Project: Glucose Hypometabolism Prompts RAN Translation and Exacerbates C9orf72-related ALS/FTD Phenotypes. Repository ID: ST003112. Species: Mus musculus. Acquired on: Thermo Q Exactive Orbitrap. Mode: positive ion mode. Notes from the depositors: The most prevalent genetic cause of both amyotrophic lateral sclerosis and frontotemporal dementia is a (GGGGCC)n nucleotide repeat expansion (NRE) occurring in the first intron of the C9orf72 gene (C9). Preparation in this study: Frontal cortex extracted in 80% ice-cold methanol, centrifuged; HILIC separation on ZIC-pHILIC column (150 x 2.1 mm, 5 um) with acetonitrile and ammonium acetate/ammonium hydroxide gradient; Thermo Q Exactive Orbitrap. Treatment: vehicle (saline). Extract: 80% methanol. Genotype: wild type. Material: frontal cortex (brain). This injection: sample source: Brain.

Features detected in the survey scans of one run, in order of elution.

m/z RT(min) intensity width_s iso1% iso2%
210.053 9.42 1.4e5 6 - -
523.197 9.42 9.0e4 7 - -
117.102 9.42 5.9e4 43 - -
184.073 9.46 3.3e5 11 - -
284.105 9.46 2.0e5 10 - -
132.054 9.46 1.8e5 10 - -
316.162 9.46 1.2e5 7 - -
181.162 9.46 1.1e5 59 - -
72.055 9.48 2.1e5 7 - -
673.297 9.48 1.9e5 6 - -
777.348 9.48 1.3e5 5 - -
130.086 9.48 1.1e5 7 - -
102.066 9.48 4.5e4 30 - -
241.129 9.50 2.8e5 12 - -
259.106 9.50 2.6e5 13 - -
493.151 9.54 1.4e5 7 - -
122.096 9.54 1.4e5 8 - -
90.056 9.54 7.7e4 7 - -
91.058 9.56 2.9e5 12 - -
548.268 9.56 1.1e5 17 - -
191.102 9.56 8.5e4 7 - -
87.078 9.58 3.2e5 13 - -
72.055 9.58 3.1e5 6 - -
782.384 9.58 1.7e5 10 - -
112.112 9.60 6.2e4 77 - -
787.923 9.62 7.1e4 6 - -
798.912 9.62 6.9e4 8 - -
177.074 9.64 1.3e5 11 - -
112.050 9.64 5.8e4 10 - -
255.144 9.66 3.3e5 11 - -
133.071 9.68 1.8e5 25 - -
115.063 9.68 1.4e5 30 - -
87.055 9.68 6.6e4 18 - -
97.076 9.68 6.1e4 15 - -
249.155 9.72 2.5e5 25 - -
127.061 9.72 1.1e5 7 - -
263.168 9.72 8.9e4 7 - -
241.048 9.74 1.3e5 12 - -
132.048 9.76 2.5e5 10 - -
112.050 9.76 1.6e5 6 - -
101.071 9.76 1.1e5 15 - -
198.112 9.76 6.4e4 22 - -
92.059 9.76 5.9e4 12 - -
245.135 9.78 1.8e5 6 - -
90.051 9.78 9.8e4 5 - -
96.044 9.78 9.4e4 20 - -
263.134 9.80 1.9e5 7 - -
126.102 9.80 1.6e5 11 - -
307.109 9.80 4.9e4 11 - -
74.060 9.82 2.5e5 23 - -
186.105 9.82 2.2e5 11 - -
231.098 9.82 2.0e5 11 - -
202.122 9.84 1.2e5 21 - -
161.092 9.84 1.1e5 12 - -
133.060 9.84 1.1e5 5 - -
91.052 9.84 5.0e4 11 - -
285.082 9.84 3.9e4 10 - -
164.029 9.86 2.4e5 10 - -
176.040 9.86 1.9e5 13 - -
132.110 9.86 1.9e5 6 - -
277.161 9.86 1.7e5 7 - -
126.127 9.86 1.4e5 25 - -
252.077 9.86 1.4e5 11 - -
287.145 9.86 1.2e5 7 - -
295.098 9.86 9.6e4 6 - -
102.066 9.86 5.8e4 29 - -
90.091 9.88 1.1e5 20 - -
76.039 9.88 3.1e4 16 - -
178.058 9.90 3.0e5 16 - -
210.053 9.90 2.0e5 12 - -
133.061 9.90 1.6e5 7 - -
236.112 9.90 1.6e5 13 - -
168.122 9.90 1.1e5 22 - -
200.040 9.90 8.7e4 9 - -
126.102 9.92 1.8e5 15 - -
128.107 9.92 1.1e5 18 - -
198.042 9.92 8.5e4 9 - -
168.076 9.92 7.7e4 5 - -
124.039 9.92 7.3e4 12 - -
99.055 9.92 7.0e4 6 - -
124.075 9.92 6.9e4 9 - -
127.061 9.92 6.5e4 10 - -
193.143 9.92 3.3e4 12 - -
252.143 9.92 3.0e4 16 - -
194.117 9.94 1.9e5 23 - -
207.123 9.94 1.3e5 16 - -
120.080 9.94 8.5e4 12 - -
105.110 9.94 5.8e4 18 - -
117.102 9.94 5.7e4 12 - -
162.112 9.96 1.5e5 28 - -
170.096 9.96 8.6e4 18 - -
127.061 9.96 8.1e4 25 - -
268.103 9.96 6.6e4 15 - -
207.079 9.96 2.8e4 7 - -
98.060 9.96 1.9e4 11 - -
105.042 9.98 3.4e5 22 - -
269.038 9.98 2.9e5 10 - -
291.020 9.98 1.1e5 7 - -
114.127 9.98 8.8e4 26 - -
162.075 9.98 6.5e4 6 - -
106.086 9.98 6.1e4 6 - -
88.112 9.98 5.8e4 15 - -
119.089 10.00 9.6e4 13 - -
140.010 10.00 9.5e4 6 - -
115.086 10.00 8.8e4 27 - -
172.115 10.00 7.5e4 10 - -
279.117 10.00 7.4e4 13 - -
128.953 10.00 7.2e4 7 - -
120.101 10.00 6.4e4 13 - -
235.024 10.00 5.6e4 7 - -
167.081 10.00 5.5e4 11 - -
155.081 10.00 5.3e4 12 - -
168.065 10.00 4.6e4 5 - -
200.022 10.00 4.3e4 9 - -
207.158 10.00 4.1e4 9 - -
234.076 10.02 1.9e5 16 - -
194.102 10.02 1.1e5 12 - -
322.105 10.02 1.0e5 9 - -
308.090 10.02 7.5e4 13 - -
175.107 10.02 4.1e4 9 - -
112.087 10.05 3.4e5 23 - -
84.044 10.05 2.3e5 4 - -
115.094 10.05 9.9e4 22 - -
206.077 10.05 9.1e4 13 - -
136.075 10.05 8.4e4 7 - -
199.180 10.05 7.9e4 13 - -
113.071 10.05 7.6e4 10 - -
198.123 10.05 4.9e4 9 - -
125.107 10.05 4.5e4 10 - -
235.912 10.05 4.5e4 7 - -
315.126 10.07 2.0e5 6 - -
169.985 10.07 1.6e5 6 - -
316.054 10.07 1.4e5 5 - -
278.124 10.07 1.4e5 8 - -
225.053 10.07 8.3e4 5 - -
248.169 10.07 8.2e4 6 - -
138.054 10.07 8.1e4 16 - -
103.086 10.07 7.6e4 21 - -
246.180 10.07 7.1e4 12 - -
110.071 10.09 3.3e5 21 16 -
245.106 10.09 2.9e5 15 - -
367.149 10.09 2.9e5 13 - -
345.077 10.09 2.8e5 12 - -
151.047 10.09 1.9e5 6 - -
157.073 10.09 1.8e5 17 - -
152.031 10.09 1.1e5 6 - -
278.145 10.09 9.3e4 7 - -
198.167 10.09 7.4e4 19 - -
141.065 10.09 6.5e4 9 - -
370.195 10.09 6.3e4 15 - -
177.099 10.09 4.9e4 6 - -
349.116 10.11 2.8e5 8 19 -
190.118 10.11 2.5e5 10 - -
184.096 10.11 2.4e5 21 - -
544.100 10.11 1.6e5 14 - -
419.086 10.11 1.5e5 13 - -
146.165 10.11 1.4e5 17 - -
565.155 10.11 1.2e5 5 - -
294.072 10.11 8.2e4 10 - -
114.055 10.11 4.7e4 12 - -
773.073 10.13 1.6e5 6 - -
172.152 10.13 9.7e4 12 - -
82.048 10.13 3.2e4 7 - -
358.163 10.15 2.6e5 10 - -
122.096 10.15 2.5e5 51 - -
111.055 10.15 1.8e5 60 - -
185.164 10.17 1.4e5 33 - -
174.127 10.17 9.0e4 25 - -
794.127 10.17 7.7e4 9 - -
247.096 10.19 1.7e5 14 - -
418.158 10.20 1.8e5 5 - -
82.065 10.20 1.7e5 15 - -
918.214 10.20 1.2e5 7 - -
181.162 10.20 1.2e5 52 - -
75.031 10.20 4.8e4 17 - -
80.049 10.22 2.4e5 26 - -
354.098 10.22 2.3e5 11 - -
215.069 10.22 1.5e5 12 - -
112.039 10.22 1.2e5 9 - -
897.160 10.24 3.2e5 11 39 47
147.096 10.24 3.2e5 11 - -
750.195 10.24 1.5e5 6 - -
250.139 10.24 1.4e5 12 - -
80.963 10.24 5.7e4 7 - -
398.031 10.26 2.8e5 15 - -
625.181 10.26 2.7e5 11 - -
793.201 10.26 2.7e5 11 - -
252.034 10.26 1.6e5 13 - -
149.999 10.26 1.0e5 5 - -
211.074 10.26 7.1e4 12 - -
810.129 10.26 5.8e4 21 - -
228.231 10.26 4.5e4 17 - -
104.076 10.28 3.1e5 24 - -
176.091 10.28 2.2e5 45 - -
751.091 10.28 1.8e5 11 - -
854.153 10.28 1.7e5 5 - -
147.103 10.28 1.7e5 12 - -
149.037 10.28 1.6e5 12 - -
731.136 10.28 1.3e5 6 - -
173.080 10.28 5.5e4 19 - -
290.134 10.28 4.2e4 14 - -
643.104 10.30 1.9e5 7 - -
189.030 10.30 1.7e5 13 - -
979.169 10.30 1.5e5 5 - -
144.048 10.30 1.2e5 9 - -
185.058 10.30 5.0e4 7 - -
610.181 10.30 3.5e4 11 - -
112.050 10.32 1.4e5 29 - -
372.317 10.32 1.4e5 38 - -
144.045 10.32 1.2e5 12 - -
130.022 10.32 8.7e4 11 - -
775.071 10.32 4.1e4 13 - -
126.032 10.34 2.4e5 8 - -
523.046 10.34 2.2e5 18 - -
130.086 10.34 1.8e5 89 - -
140.106 10.34 1.5e5 33 - -
147.100 10.34 1.2e5 19 - -
80.964 10.34 1.1e5 7 - -
104.043 10.34 1.0e5 5 - -
246.021 10.34 9.6e4 11 - -
456.180 10.34 8.7e4 9 - -
72.081 10.34 7.1e4 14 - -
107.070 10.36 2.4e5 91 - -
131.162 10.36 1.9e5 36 - -
207.018 10.36 1.4e5 14 - -
413.174 10.36 1.4e5 9 - -
166.086 10.38 1.1e5 33 - -
104.056 10.38 1.0e5 18 - -
104.099 10.38 9.5e4 17 - -
435.126 10.38 9.4e4 8 - -
273.017 10.38 8.7e4 12 - -
560.140 10.38 7.4e4 6 - -
198.168 10.38 6.2e4 11 - -
699.106 10.40 1.4e5 10 33 -
163.977 10.40 1.2e5 11 - -
332.094 10.40 1.1e5 12 - -
126.102 10.40 8.2e4 25 - -
169.079 10.40 6.9e4 25 - -
469.069 10.40 5.4e4 15 - -
146.092 10.40 5.3e4 6 - -
217.129 10.40 2.2e4 6 - -
104.079 10.42 1.7e5 27 - -
168.045 10.42 1.3e5 24 - -
201.015 10.42 8.9e4 10 - -
596.075 10.42 6.5e4 10 - -
132.065 10.42 6.4e4 5 - -
189.086 10.42 5.8e4 16 - -
824.119 10.42 5.6e4 8 - -
258.063 10.42 4.9e4 6 - -
240.053 10.42 2.8e4 11 - -
91.058 10.42 2.8e4 10 - -
182.031 10.42 2.2e4 16 - -
102.091 10.44 1.2e5 21 - -
182.047 10.44 7.1e4 13 - -
172.169 10.44 7.1e4 30 - -
205.118 10.44 6.8e4 13 - -
168.065 10.44 5.5e4 12 - -
392.286 10.44 2.8e4 12 - -
134.083 10.44 2.1e4 21 - -
132.071 10.46 2.0e5 10 - -
265.084 10.46 1.1e5 10 - -
99.055 10.46 9.8e4 30 - -
189.098 10.46 5.1e4 13 - -
212.148 10.46 4.3e4 11 - -
225.053 10.46 3.9e4 17 - -
252.143 10.46 3.7e4 22 - -
795.057 10.46 2.2e4 5 - -
789.128 10.48 2.1e5 10 28 -
201.053 10.48 1.2e5 10 - -
158.117 10.48 7.7e4 29 - -
259.113 10.48 6.4e4 17 - -
209.016 10.48 6.4e4 11 - -
138.091 10.48 5.8e4 16 - -
167.045 10.48 5.7e4 7 - -
119.058 10.48 5.3e4 9 - -
542.067 10.48 4.5e4 16 - -
508.103 10.48 3.9e4 6 - -
131.117 10.48 1.8e4 18 - -
161.128 10.50 1.5e5 15 - -
116.034 10.50 9.4e4 13 - -
258.074 10.50 7.8e4 10 - -
155.117 10.50 5.0e4 10 - -
73.788 10.50 4.8e4 12 - -
115.050 10.50 4.6e4 15 - -
84.057 10.50 3.8e4 10 - -
154.086 10.50 3.6e4 19 - -
332.560 10.52 2.7e5 12 - -
164.128 10.52 1.6e5 21 - -
87.055 10.52 1.4e5 10 - -
175.107 10.52 8.0e4 23 - -
169.097 10.52 6.8e4 19 - -
194.102 10.52 6.7e4 23 - -
247.128 10.52 6.6e4 11 - -
914.141 10.52 6.4e4 11 - -
126.066 10.52 6.4e4 9 - -
329.148 10.52 6.1e4 9 - -
82.048 10.52 5.2e4 16 - -
486.279 10.52 5.2e4 11 - -
333.062 10.52 5.1e4 9 - -
157.060 10.52 4.8e4 13 - -
204.134 10.52 4.7e4 12 - -
113.107 10.52 4.4e4 19 - -
149.077 10.52 3.8e4 5 - -
113.090 10.52 3.7e4 9 - -
134.058 10.52 3.2e4 13 - -
104.082 10.52 3.0e4 11 - -
117.065 10.54 3.0e5 11 - -
266.122 10.54 1.8e5 21 - -
291.154 10.54 1.4e5 10 - -
236.123 10.54 1.4e5 10 - -
73.789 10.54 1.4e5 12 - -
195.122 10.54 1.3e5 37 - -
165.050 10.54 1.2e5 38 - -
246.155 10.54 9.4e4 17 - -
132.083 10.54 8.9e4 23 - -
389.238 10.54 7.0e4 12 - -
163.071 10.54 6.2e4 12 - -
591.105 10.54 6.0e4 6 - -
288.064 10.54 5.2e4 7 - -
124.112 10.54 5.2e4 13 - -
130.061 10.54 4.9e4 18 - -
142.086 10.54 4.5e4 22 - -
329.004 10.54 3.6e4 16 - -
156.101 10.54 3.1e4 16 - -
174.112 10.54 2.9e4 18 - -
73.900 10.54 2.3e4 5 - -
232.169 10.54 1.8e4 13 - -
228.110 10.56 2.1e5 11 - -
132.081 10.56 2.1e5 18 - -
181.108 10.56 1.5e5 10 - -
209.103 10.56 7.1e4 11 - -
488.073 10.56 6.9e4 9 - -
164.081 10.56 6.8e4 11 - -
466.091 10.56 5.8e4 10 - -
316.161 10.56 5.5e4 13 - -
97.039 10.56 4.8e4 22 - -
97.076 10.56 4.3e4 16 - -
172.132 10.56 4.1e4 17 - -
114.070 10.56 4.1e4 11 - -
161.070 10.56 4.0e4 15 - -
191.163 10.56 3.2e4 12 - -
278.124 10.56 3.2e4 17 - -
207.123 10.58 1.4e5 34 - -
166.097 10.58 1.2e5 34 - -
249.095 10.58 1.1e5 13 - -
168.122 10.58 1.1e5 28 - -
173.020 10.58 1.1e5 9 - -
198.087 10.58 9.7e4 11 - -
686.096 10.58 8.2e4 11 - -
341.077 10.58 7.7e4 12 - -
288.118 10.58 6.4e4 17 - -
233.914 10.58 6.0e4 17 - -
151.086 10.58 5.8e4 17 - -
132.085 10.58 5.1e4 16 - -
681.145 10.58 4.7e4 6 - -
140.070 10.58 4.0e4 16 - -
420.161 10.58 3.9e4 15 - -
122.071 10.58 3.9e4 13 - -
257.124 10.58 3.8e4 10 - -
319.039 10.58 3.6e4 13 - -
216.160 10.58 3.6e4 15 - -
216.086 10.58 3.5e4 6 - -
153.076 10.58 3.3e4 16 - -
230.139 10.58 3.2e4 22 - -
215.093 10.58 3.2e4 7 - -
218.211 10.58 3.0e4 13 - -
170.092 10.60 3.1e5 34 - -
438.200 10.60 1.2e5 9 - -
362.131 10.60 1.0e5 11 - -
116.107 10.60 1.0e5 35 - -
879.169 10.60 8.8e4 9 - -
127.061 10.60 7.5e4 25 - -
124.075 10.60 5.8e4 30 - -
132.068 10.60 4.6e4 6 - -
152.081 10.60 4.6e4 21 - -
556.132 10.60 4.6e4 7 - -
301.186 10.60 3.8e4 9 - -
137.107 10.60 3.5e4 21 - -
383.216 10.60 3.5e4 16 - -
218.113 10.60 3.4e4 10 - -
150.058 10.60 3.4e4 22 - -
180.076 10.60 3.3e4 7 - -
142.049 10.60 3.2e4 12 - -
272.171 10.60 2.9e4 9 - -
222.054 10.62 1.8e5 31 - -
427.150 10.62 1.6e5 10 - -
320.036 10.62 1.4e5 13 - -
195.002 10.62 1.2e5 11 - -
254.018 10.62 1.0e5 10 - -
150.076 10.62 9.2e4 10 - -
140.010 10.62 7.5e4 11 - -
323.144 10.62 7.1e4 10 - -
218.149 10.62 6.0e4 9 - -
139.050 10.62 5.9e4 22 - -
139.086 10.62 5.2e4 21 - -
179.063 10.62 4.9e4 38 - -
186.034 10.62 4.5e4 15 - -
138.066 10.62 4.5e4 12 - -
120.055 10.62 4.1e4 12 - -
150.054 10.62 3.9e4 22 - -
